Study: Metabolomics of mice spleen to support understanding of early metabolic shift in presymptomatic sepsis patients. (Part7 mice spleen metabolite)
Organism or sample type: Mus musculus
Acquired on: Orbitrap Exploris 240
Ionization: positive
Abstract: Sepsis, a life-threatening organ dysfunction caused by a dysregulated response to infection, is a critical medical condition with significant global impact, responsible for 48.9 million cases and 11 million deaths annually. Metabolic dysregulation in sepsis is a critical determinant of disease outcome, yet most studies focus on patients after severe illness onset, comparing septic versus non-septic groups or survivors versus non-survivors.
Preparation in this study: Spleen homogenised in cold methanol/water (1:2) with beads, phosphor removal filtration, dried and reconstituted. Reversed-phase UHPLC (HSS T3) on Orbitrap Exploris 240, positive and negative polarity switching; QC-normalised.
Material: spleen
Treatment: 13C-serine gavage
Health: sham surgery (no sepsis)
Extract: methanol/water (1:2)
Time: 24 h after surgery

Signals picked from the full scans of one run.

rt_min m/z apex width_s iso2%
4.94 283.158 1.1e6 3 -
4.94 545.297 1.0e6 3 -
4.94 293.678 9.6e5 2 -
4.94 318.631 8.8e5 3 -
4.94 613.971 7.4e5 3 -
4.94 640.414 6.0e5 3 -
4.94 586.349 5.9e5 3 -
4.94 129.102 4.9e5 3 -
4.94 454.241 4.9e5 3 -
4.94 303.166 4.7e5 3 -
4.94 153.066 4.4e5 3 -
4.94 302.663 4.3e5 3 -
4.94 427.613 3.4e5 3 -
4.94 406.698 3.1e5 3 -
4.94 766.963 2.7e5 3 -
4.95 260.635 1.7e6 3 -
4.95 432.220 9.4e5 3 -
4.95 520.263 8.7e5 3 -
4.95 518.282 5.0e5 3 -
4.95 302.244 4.3e5 3 -
4.95 398.203 3.4e5 3 -
4.95 410.707 3.3e5 3 -
4.95 432.743 3.0e5 3 -
4.96 422.240 2.8e6 3 -
4.96 274.140 1.0e6 3 -
4.96 301.150 3.6e5 3 -
4.96 323.676 3.6e5 3 -
4.96 459.291 3.6e5 3 -
4.96 112.051 2.8e5 3 -
4.97 176.092 1.8e6 3 -
4.97 483.266 1.5e6 3 -
4.97 724.395 9.4e5 3 -
4.97 231.134 8.6e5 3 -
4.97 301.133 6.4e5 3 -
4.97 607.318 5.6e5 3 -
4.97 144.066 5.5e5 3 -
4.97 418.209 4.7e5 2 -
4.97 232.137 4.6e5 3 -
4.97 349.221 3.4e5 3 -
4.97 244.171 3.2e5 3 -
4.98 240.650 2.5e6 3 -
4.98 482.236 2.0e6 3 8
4.98 480.293 1.5e6 3 -
4.98 427.232 9.1e5 3 -
4.98 368.229 8.0e5 3 -
4.98 426.984 7.0e5 2 -
4.98 384.703 4.8e5 3 -
4.98 586.949 4.2e5 3 -
4.98 290.171 4.1e5 3 -
4.98 374.240 3.6e5 3 -
4.98 708.928 3.6e5 3 -
4.98 489.303 3.3e5 3 -
4.98 388.255 3.0e5 3 -
5.00 397.220 2.5e6 3 -
5.00 244.129 1.9e6 3 -
5.00 260.160 1.1e6 3 -
5.00 852.961 9.7e5 3 -
5.00 136.076 9.4e5 3 -
5.00 225.121 8.6e5 3 -
5.00 273.108 6.8e5 3 -
5.00 315.166 6.2e5 5 -
5.00 248.653 4.1e5 2 -
5.00 343.216 3.5e5 3 -
5.01 126.066 1.3e6 3 -
5.01 291.119 1.0e6 3 -
5.01 320.182 6.7e5 3 -
5.01 338.182 5.8e5 3 -
5.01 635.581 4.8e5 3 -
5.01 793.973 4.1e5 3 -
5.01 414.271 3.1e5 4 -
5.02 268.127 2.9e6 3 -
5.02 263.124 2.5e6 3 -
5.02 491.282 2.1e6 2 -
5.02 157.097 1.9e6 3 -
5.02 448.277 1.8e6 3 -
5.02 70.065 7.7e5 3 -
5.02 389.251 6.4e5 3 -
5.02 402.246 5.2e5 3 -
5.02 147.076 5.1e5 3 -
5.02 635.380 4.8e5 3 -
5.02 635.781 3.0e5 5 -
5.02 628.517 2.8e5 3 -
5.03 326.182 2.5e6 3 -
5.03 441.209 1.3e6 3 -
5.03 359.265 1.1e6 3 -
5.03 436.272 8.8e5 2 -
5.03 340.198 8.6e5 3 -
5.03 255.661 4.3e5 3 -
5.03 363.740 2.7e5 3 -
5.04 80.049 8.4e5 146 -
5.04 514.226 7.8e5 3 -
5.04 359.241 7.7e5 3 -
5.04 347.229 5.9e5 3 -
5.04 459.293 5.7e5 3 -
5.04 596.765 5.5e5 4 -
5.04 437.251 5.4e5 3 -
5.04 317.218 4.4e5 3 -
5.04 442.278 3.2e5 3 -
5.04 506.283 3.1e5 3 -
5.04 383.204 2.9e5 3 -
5.05 262.165 2.5e6 3 -
5.05 529.225 2.1e6 3 -
5.05 370.209 1.7e6 3 -
5.05 187.108 1.4e6 3 -
5.05 596.565 7.8e5 3 -
5.05 471.220 5.4e5 4 -
5.05 745.454 5.4e5 3 -
5.05 745.705 4.9e5 3 -
5.05 596.966 4.3e5 3 -
5.05 398.203 4.0e5 2 -
5.05 596.364 3.9e5 3 -
5.05 369.013 3.4e5 3 -
5.05 659.378 3.0e5 3 -
5.05 745.203 2.7e5 3 -
5.06 540.848 2.1e6 3 -
5.06 258.145 1.7e6 4 -
5.06 310.176 1.6e6 7 -
5.06 307.044 8.3e5 4 -
5.06 638.410 7.9e5 2 -
5.06 478.270 6.6e5 2 -
5.06 412.249 6.3e5 3 -
5.06 460.288 6.2e5 3 -
5.06 388.256 4.5e5 4 -
5.06 416.287 4.4e5 3 -
5.06 258.174 4.2e5 4 -
5.06 402.307 3.9e5 2 -
5.06 138.043 2.9e5 3 -
5.06 332.193 2.8e5 3 -
5.06 360.901 2.8e5 3 -
5.07 217.118 2.2e6 3 -
5.07 417.246 9.7e5 4 -
5.07 359.193 8.1e5 3 -
5.07 587.351 6.7e5 3 -
5.07 544.382 6.1e5 3 -
5.07 375.235 3.0e5 3 -
5.08 274.176 2.7e6 4 -
5.08 345.225 2.4e6 3 -
5.08 437.772 2.3e6 3 -
5.08 391.719 1.9e6 3 -
5.08 199.144 7.9e5 4 -
5.08 307.122 6.8e5 2 -
5.08 272.694 5.3e5 3 -
5.08 501.266 4.2e5 3 -
5.08 245.099 3.9e5 7 -
5.08 225.645 3.3e5 3 -
5.08 414.246 2.7e5 3 -
5.08 603.766 2.6e5 4 -
5.09 314.091 1.6e6 3 -
5.09 630.998 1.2e6 3 -
5.09 333.156 1.2e6 3 -
5.09 402.271 1.1e6 3 -
5.09 223.118 8.1e5 15 -
5.09 292.184 6.7e5 3 -
5.09 627.175 6.3e5 3 -
5.09 477.796 5.6e5 3 -
5.09 318.866 4.5e5 3 -
5.09 654.034 4.4e5 5 -
5.09 421.722 3.7e5 3 -
5.09 296.158 3.2e5 3 -
5.11 303.166 1.7e6 3 -
5.11 359.265 1.7e6 3 -
5.11 269.113 1.4e6 3 -
5.11 454.241 6.7e5 3 -
5.11 325.148 4.1e5 3 -
5.11 374.240 4.0e5 3 -
5.11 446.237 3.9e5 3 -
5.11 400.257 3.3e5 3 -
5.12 306.081 2.1e6 3 -
5.12 326.182 2.1e6 3 -
5.12 488.235 1.4e6 3 -
5.12 331.234 1.2e6 4 -
5.12 276.138 6.5e5 3 -
5.12 418.230 5.7e5 3 -
5.12 494.297 5.7e5 3 -
5.12 399.259 5.4e5 3 -
5.12 513.825 4.9e5 3 -
5.12 322.055 4.9e5 3 -
5.12 420.230 2.7e5 3 -
5.13 332.182 2.0e6 3 -
5.13 726.927 1.9e6 3 -
5.13 225.121 1.7e6 3 -
5.13 546.806 1.2e6 3 -
5.13 596.268 5.9e5 3 -
5.13 364.873 5.4e5 4 -
5.13 430.229 5.3e5 3 -
5.13 331.198 4.8e5 3 -
5.13 401.215 4.1e5 3 -
5.13 556.236 3.6e5 3 -
5.13 211.105 3.4e5 3 -
5.13 618.376 2.8e5 3 -
5.14 405.271 1.9e6 3 -
5.14 342.166 1.3e6 3 -
5.14 732.954 1.2e6 3 -
5.14 507.979 1.0e6 3 -
5.14 340.719 8.5e5 3 -
5.14 207.080 7.7e5 3 -
5.14 772.466 5.8e5 3 -
5.14 761.465 5.5e5 2 -
5.14 772.215 5.1e5 3 -
5.14 271.075 4.3e5 5 -
5.14 303.064 4.1e5 3 -
5.14 528.800 3.7e5 3 -
5.14 618.174 3.5e5 4 -
5.14 204.136 3.1e5 3 -
5.14 442.278 2.9e5 5 -
5.15 151.096 2.7e6 3 -
5.15 488.972 2.2e6 3 -
5.15 268.127 1.4e6 3 -
5.15 444.779 9.9e5 3 -
5.15 147.076 9.4e5 3 -
5.15 89.060 8.9e5 3 -
5.15 229.118 8.7e5 3 -
5.15 239.103 7.9e5 3 -
5.15 370.748 6.6e5 3 -
5.15 302.111 5.9e5 3 -
5.15 489.958 5.5e5 2 -
5.15 263.103 4.8e5 3 -
5.15 617.974 4.5e5 4 -
5.15 286.176 3.7e5 5 -
5.15 388.256 3.6e5 4 -
5.15 173.078 3.0e5 3 -
5.15 316.150 2.6e5 4 -
5.16 241.118 1.8e6 3 -
5.16 258.145 1.5e6 4 -
5.16 240.134 1.3e6 3 -
5.16 296.124 1.3e6 3 -
5.16 245.113 1.1e6 3 -
5.16 368.229 1.1e6 3 -
5.16 381.213 7.6e5 3 -
5.16 261.144 5.7e5 3 -
5.16 378.081 2.7e5 3 -
5.17 259.129 2.1e6 3 -
5.17 666.386 7.6e5 3 -
5.17 498.231 7.2e5 2 -
5.17 455.225 6.3e5 3 -
5.17 357.250 4.2e5 3 -
5.17 444.593 3.8e5 2 -
5.18 187.108 2.4e6 3 -
5.18 551.304 2.2e6 2 -
5.18 90.055 1.7e6 3 -
5.18 114.055 8.8e5 3 -
5.18 314.111 6.8e5 3 -
5.18 177.087 6.6e5 3 -
5.18 203.103 5.8e5 3 -
5.18 511.215 5.4e5 3 -
5.18 138.043 5.4e5 3 -
5.18 495.290 3.9e5 3 -
5.18 619.354 3.7e5 3 -
5.18 279.165 3.7e5 3 -
5.18 403.231 3.2e5 5 -
5.18 503.319 2.7e5 3 -
5.19 467.225 2.4e6 3 -
5.19 253.118 2.0e6 3 -
5.19 291.049 1.1e6 4 -
5.19 543.135 6.4e5 3 -
5.19 345.213 5.9e5 3 -
5.19 567.101 4.4e5 3 -
5.19 359.204 4.4e5 3 -
5.19 243.183 4.3e5 3 -
5.19 490.288 4.1e5 5 -
5.19 485.358 3.4e5 3 -
5.21 573.648 1.5e6 3 -
5.21 302.195 1.3e6 3 -
5.21 603.383 9.2e5 3 -
5.21 159.028 4.3e5 4 -
5.21 430.488 3.5e5 3 -
5.21 458.260 3.2e5 3 -
5.21 99.044 3.2e5 3 -
5.21 375.187 2.7e5 5 -
5.22 527.980 1.9e6 3 -
5.22 362.086 6.6e5 3 -
5.22 262.645 6.2e5 3 -
5.22 524.283 5.1e5 3 -
5.22 244.191 4.2e5 2 -
5.22 344.205 3.7e5 3 -
5.22 226.647 3.1e5 2 -
5.23 310.140 2.4e6 3 -
5.23 441.209 1.6e6 3 -
5.23 208.133 1.0e6 5 -
5.23 555.252 5.3e5 3 -
5.23 791.466 5.3e5 3 -
5.23 272.124 2.7e5 3 -
5.24 211.105 1.9e6 3 -
5.24 331.234 1.4e6 3 -
5.24 513.964 1.2e6 3 -
5.24 345.250 7.7e5 3 -
5.24 357.250 6.9e5 4 -
5.24 389.251 6.8e5 3 -
5.24 478.251 4.8e5 3 -
5.24 431.215 4.6e5 3 -
5.24 289.048 4.4e5 3 -
5.24 770.443 4.0e5 3 -
5.24 439.751 3.9e5 3 -
5.24 329.182 3.8e5 5 -
5.24 290.135 3.5e5 3 -
5.24 215.103 3.4e5 3 -
5.24 345.177 2.7e5 3 -
5.25 375.260 1.4e6 3 -
5.25 177.102 1.3e6 3 -
5.25 354.214 1.2e6 3 -
5.25 120.065 7.1e5 2 -
5.25 365.219 6.1e5 3 -
5.25 317.182 6.0e5 3 -
5.25 629.325 3.4e5 3 -
5.25 429.188 3.1e5 3 -
5.25 409.220 2.9e5 3 -
5.25 576.366 2.8e5 3 -
5.25 385.238 2.7e5 3 -
5.25 372.671 2.7e5 3 -
5.26 535.201 2.9e6 3 -
5.26 290.086 2.5e6 4 -
5.26 324.192 2.3e6 3 -
5.26 302.182 1.7e6 3 -
5.26 557.183 1.7e6 3 -
5.26 669.295 1.5e6 3 -
5.26 407.250 1.1e6 2 -
5.26 345.213 9.7e5 3 -
5.26 153.054 6.5e5 3 -
5.26 239.648 6.0e5 3 -
5.26 306.060 5.8e5 4 -
5.26 153.041 5.7e5 3 -
5.26 591.289 5.3e5 3 -
5.26 135.030 4.3e5 3 -
5.26 359.192 4.3e5 6 -
5.26 395.229 4.1e5 3 -
5.26 368.029 3.3e5 3 -
5.26 482.236 3.1e5 3 -
5.26 207.147 2.8e5 3 -
5.27 260.160 2.3e6 3 -
5.27 283.129 2.2e6 3 -
5.27 486.231 1.6e6 3 -
5.27 288.155 1.4e6 3 -
5.27 241.116 1.3e6 3 -
5.27 447.269 1.1e6 3 -
5.27 437.261 9.1e5 3 -
5.27 430.314 8.0e5 3 -
5.27 201.123 7.8e5 3 -
5.27 215.660 7.1e5 3 -
5.27 171.113 6.1e5 3 -
5.27 222.144 5.3e5 3 -
5.27 478.287 4.7e5 2 -
5.27 282.143 4.3e5 3 -
5.27 357.213 4.3e5 3 -
5.27 709.622 2.8e5 3 -
5.28 327.190 6.0e5 3 -
5.28 441.246 5.8e5 3 -
5.28 428.262 3.6e5 3 -
5.28 571.320 3.4e5 3 -
5.29 333.192 2.0e6 3 -
5.29 342.156 4.1e5 3 -
5.29 279.690 3.4e5 3 -
5.31 346.197 1.7e6 3 -
5.31 235.111 1.5e6 3 -
5.31 746.395 1.0e6 3 -
5.31 229.663 9.1e5 3 -
5.31 469.965 8.7e5 3 -
5.31 359.240 7.3e5 5 -
5.31 387.272 5.4e5 3 -
5.31 704.443 4.9e5 3 -
5.31 120.081 4.0e5 3 -
5.31 488.972 4.0e5 3 -
5.31 661.315 3.6e5 2 -
5.31 368.230 2.8e5 3 -
5.32 320.175 1.8e6 3 -
5.32 551.322 1.2e6 3 -
5.32 414.271 7.9e5 3 -
5.32 317.079 5.7e5 3 -
5.32 199.144 5.0e5 3 -
5.32 361.245 5.0e5 3 -
5.32 488.283 4.1e5 4 -
5.32 487.222 3.9e5 3 -
5.32 255.111 3.7e5 3 -
5.32 423.260 3.5e5 3 -
5.32 440.262 3.2e5 3 -
5.32 367.884 3.2e5 3 -
5.33 375.239 1.8e6 3 -
5.33 455.284 1.7e6 3 -
5.33 218.152 7.0e5 3 -
5.33 405.253 6.0e5 3 -
5.33 724.029 5.0e5 3 -
5.33 723.829 3.7e5 3 -
5.33 372.723 3.1e5 3 -
5.34 116.071 2.0e6 4 -
5.34 388.256 1.9e6 3 -
5.34 375.188 1.2e6 3 -
5.34 430.277 8.5e5 3 -
5.34 462.785 8.2e5 3 -
5.34 588.312 8.0e5 3 -
5.34 192.138 7.9e5 5 -
5.34 193.132 6.3e5 3 -
5.34 274.140 5.7e5 3 -
5.34 397.220 5.0e5 3 -
5.34 153.041 5.0e5 3 -
5.34 518.266 3.7e5 3 -
5.34 161.092 3.5e5 2 -
5.34 347.192 3.3e5 3 -
5.34 352.148 3.1e5 3 -
5.34 397.170 2.9e5 3 -
5.35 359.229 2.2e6 3 -
5.35 297.108 1.5e6 3 -
